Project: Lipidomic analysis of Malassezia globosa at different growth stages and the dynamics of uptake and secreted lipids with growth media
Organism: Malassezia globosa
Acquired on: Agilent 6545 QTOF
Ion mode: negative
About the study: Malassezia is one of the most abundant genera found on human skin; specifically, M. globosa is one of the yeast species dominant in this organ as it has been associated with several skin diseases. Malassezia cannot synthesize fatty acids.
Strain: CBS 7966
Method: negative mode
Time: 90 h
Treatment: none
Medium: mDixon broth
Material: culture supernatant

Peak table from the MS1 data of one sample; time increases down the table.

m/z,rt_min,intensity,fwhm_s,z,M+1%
1755.405,24.25,9.6e2,4,-,-
143.901,24.26,2.0e3,11,-,-
129.021,24.26,1.3e3,4,-,-
315.076,24.26,1.1e3,8,-,-
430.305,24.26,1.1e3,5,-,-
488.368,24.26,1.0e3,12,-,-
415.324,24.27,2.1e3,2,-,-
1823.430,24.27,1.1e3,29,-,-
1028.872,24.27,1.0e3,24,-,-
1530.353,24.27,9.7e2,34,-,-
431.301,24.27,1.1e3,20,-,-
255.233,24.27,1.0e3,14,-,-
462.332,24.27,9.3e2,8,-,-
660.405,24.28,9.4e2,4,-,-
313.180,24.29,1.1e3,7,-,-
412.312,24.29,1.6e3,10,-,-
248.960,24.29,1.1e3,9,-,-
543.318,24.29,1.0e3,11,-,-
501.306,24.29,1.0e3,2,-,-
559.313,24.29,1.0e3,10,-,-
429.304,24.30,2.4e3,10,-,-
527.449,24.30,2.3e3,14,-,-
461.329,24.31,2.0e3,13,-,-
504.303,24.32,1.1e3,5,-,-
542.321,24.32,9.3e2,4,-,-
186.007,24.32,2.5e3,1,-,-
514.325,24.32,1.8e3,9,-,-
428.272,24.32,1.6e3,16,-,-
503.320,24.32,1.3e3,14,-,-
414.328,24.32,1.1e3,11,-,-
471.333,24.32,1.1e3,13,-,-
755.626,24.33,1.7e3,10,1,72
558.326,24.33,1.1e3,3,-,-
501.325,24.33,9.6e2,7,-,-
1053.888,24.34,2.1e3,4,-,-
446.320,24.34,2.1e3,14,-,-
531.319,24.34,1.4e3,12,-,-
414.311,24.34,1.5e3,13,-,-
769.622,24.34,1.1e3,9,-,-
501.309,24.35,1.2e3,5,-,-
335.013,24.35,1.1e3,7,-,-
503.304,24.35,1.1e3,5,-,-
515.323,24.36,2.4e3,11,-,-
500.365,24.36,1.7e3,14,-,-
428.307,24.36,1.2e3,9,-,-
573.308,24.36,1.0e3,5,-,-
175.874,24.36,9.9e2,11,-,-
1054.891,24.36,1.5e3,4,-,-
1991.443,24.36,1.1e3,2,1,96
1980.460,24.37,2.2e3,4,1,49
309.174,24.37,1.1e3,6,-,-
1753.409,24.38,1.5e3,33,-,-
231.014,24.38,9.2e2,3,-,-
167.038,24.39,1.2e3,5,-,-
1527.355,24.39,9.4e2,26,-,-
337.206,24.39,2.1e3,4,-,-
117.000,24.40,1.5e3,4,-,-
399.294,24.40,1.2e3,20,-,-
203.017,24.40,1.1e3,4,-,-
383.318,24.40,9.1e2,10,-,-
190.004,24.40,1.7e3,4,-,-
220.053,24.40,1.7e3,4,-,-
172.064,24.40,1.3e3,4,-,-
156.014,24.40,1.2e3,6,-,-
231.048,24.40,1.0e3,3,-,-
173.061,24.41,2.4e3,3,-,-
305.104,24.41,2.0e3,4,-,-
203.000,24.41,2.0e3,3,-,-
157.014,24.41,1.5e3,9,-,-
146.012,24.41,1.4e3,8,-,-
405.100,24.41,1.2e3,4,-,-
1604.372,24.41,1.2e3,26,-,-
230.051,24.41,9.7e2,3,-,-
260.008,24.41,9.6e2,5,-,-
306.050,24.41,9.5e2,2,-,-
217.052,24.42,2.2e3,7,-,-
128.999,24.42,1.8e3,6,-,-
289.109,24.42,1.7e3,4,-,-
304.108,24.42,1.3e3,5,-,-
202.002,24.42,1.3e3,7,-,-
263.058,24.42,1.2e3,3,-,-
557.350,24.42,1.1e3,4,-,-
375.109,24.42,1.1e3,3,-,-
390.106,24.42,9.6e2,7,-,-
317.108,24.42,1.4e3,2,-,-
272.984,24.42,1.4e3,7,-,-
404.103,24.42,1.3e3,4,-,-
1528.356,24.42,1.1e3,33,-,-
727.539,24.42,1.0e3,3,-,-
218.031,24.42,9.2e2,3,-,-
165.001,24.43,2.2e3,4,-,-
276.058,24.43,1.4e3,5,-,-
288.112,24.43,1.1e3,4,-,-
374.112,24.43,1.1e3,3,-,-
129.054,24.43,9.6e2,3,-,-
191.016,24.43,1.8e3,5,-,-
292.055,24.43,1.7e3,7,-,-
1603.373,24.43,1.5e3,16,-,-
1605.372,24.43,1.0e3,32,-,-
685.545,24.44,1.2e3,7,-,-
284.269,24.44,9.5e2,16,-,-
430.271,24.44,1.6e3,10,-,-
170.833,24.44,1.0e3,3,-,-
457.320,24.45,1.9e3,4,-,-
1750.412,24.45,1.3e3,37,-,-
1027.869,24.45,1.2e3,39,-,-
200.059,24.45,1.2e3,5,-,-
528.453,24.45,1.0e3,29,-,-
608.464,24.46,9.7e2,7,-,-
241.057,24.47,1.8e3,3,-,-
530.468,24.47,1.4e3,7,-,-
485.317,24.47,2.0e3,7,-,-
166.042,24.47,1.7e3,3,-,-
559.313,24.48,1.0e3,6,-,-
326.188,24.48,9.8e2,17,-,-
489.316,24.48,2.3e3,7,-,-
399.312,24.48,1.4e3,9,1,37
430.305,24.48,9.9e2,5,-,-
448.316,24.48,9.5e2,11,-,-
373.064,24.49,1.5e3,5,-,-
163.062,24.49,9.7e2,5,-,-
372.068,24.49,2.3e3,4,-,-
170.833,24.49,9.2e2,6,-,-
461.330,24.50,1.9e3,7,-,-
415.323,24.51,2.3e3,16,-,-
500.366,24.51,1.7e3,7,-,-
413.310,24.52,2.4e3,6,-,-
1826.429,24.52,2.0e3,33,-,-
1752.412,24.52,1.7e3,23,-,-
218.928,24.52,1.2e3,6,-,-
223.044,24.52,9.4e2,6,-,-
462.315,24.52,9.4e2,7,-,-
502.324,24.52,9.1e2,6,-,-
414.312,24.52,1.3e3,4,-,-
1828.428,24.52,1.1e3,26,1,86
428.307,24.52,1.0e3,7,-,-
429.304,24.53,2.0e3,7,-,-
531.318,24.53,1.1e3,4,-,-
1754.410,24.53,1.1e3,28,-,-
419.318,24.53,9.2e2,6,-,-
399.294,24.54,9.4e2,3,-,-
414.327,24.54,9.1e2,3,-,-
701.585,24.54,1.0e3,25,-,-
1675.392,24.54,9.5e2,27,-,-
162.007,24.54,9.3e2,10,-,-
1751.411,24.55,1.8e3,33,-,-
239.075,24.55,9.9e2,3,-,-
405.099,24.55,1.1e3,4,-,-
220.053,24.56,2.1e3,4,-,-
454.292,24.56,1.7e3,44,-,-
216.054,24.56,1.7e3,6,-,-
375.108,24.56,1.1e3,4,-,-
607.460,24.57,1.9e3,10,-,-
303.055,24.57,1.8e3,6,-,-
190.004,24.57,1.8e3,5,-,-
289.109,24.57,1.3e3,4,-,-
203.017,24.57,1.1e3,3,-,-
146.991,24.57,1.0e3,3,-,-
391.103,24.57,9.6e2,5,-,-
103.001,24.57,2.4e3,5,-,-
128.001,24.57,1.9e3,3,-,-
190.019,24.57,1.8e3,3,-,-
305.104,24.57,1.7e3,3,-,-
157.013,24.57,1.6e3,6,-,-
288.112,24.57,1.3e3,3,-,-
274.060,24.58,1.7e3,3,-,-
317.107,24.58,1.2e3,4,-,-
403.105,24.58,9.8e2,5,-,-
172.065,24.58,1.4e3,2,-,-
954.666,24.58,1.3e3,15,-,-
132.995,24.59,1.3e3,4,-,-
713.576,24.59,9.5e2,13,1,54
304.107,24.59,1.6e3,3,-,-
477.237,24.59,1.0e3,8,-,-
315.076,24.60,1.8e3,4,-,-
953.664,24.60,1.2e3,16,-,-
765.599,24.60,9.1e2,3,-,-
1678.392,24.61,1.8e3,21,-,-
445.086,24.61,1.1e3,5,-,-
357.014,24.62,9.8e2,9,-,-
461.311,24.63,1.7e3,6,-,-
143.901,24.63,1.5e3,3,-,-
503.322,24.63,1.0e3,5,-,-
413.310,24.63,1.6e3,5,-,-
221.155,24.63,9.5e2,5,-,-
567.381,24.64,1.6e3,19,1,36
429.303,24.64,1.4e3,4,-,-
1601.372,24.64,1.1e3,4,-,-
431.033,24.64,9.3e2,6,-,-
455.288,24.64,9.2e2,17,-,-
447.315,24.65,2.1e3,5,-,-
112.007,24.65,1.9e3,12,-,-
242.177,24.65,1.4e3,23,-,-
500.364,24.65,1.3e3,4,-,-
516.324,24.65,1.1e3,5,-,-
493.341,24.65,1.0e3,19,-,-
239.076,24.66,1.0e3,7,-,-
299.046,24.67,1.8e3,9,-,-
326.188,24.67,1.2e3,5,-,-
1824.438,24.67,1.1e3,2,-,-
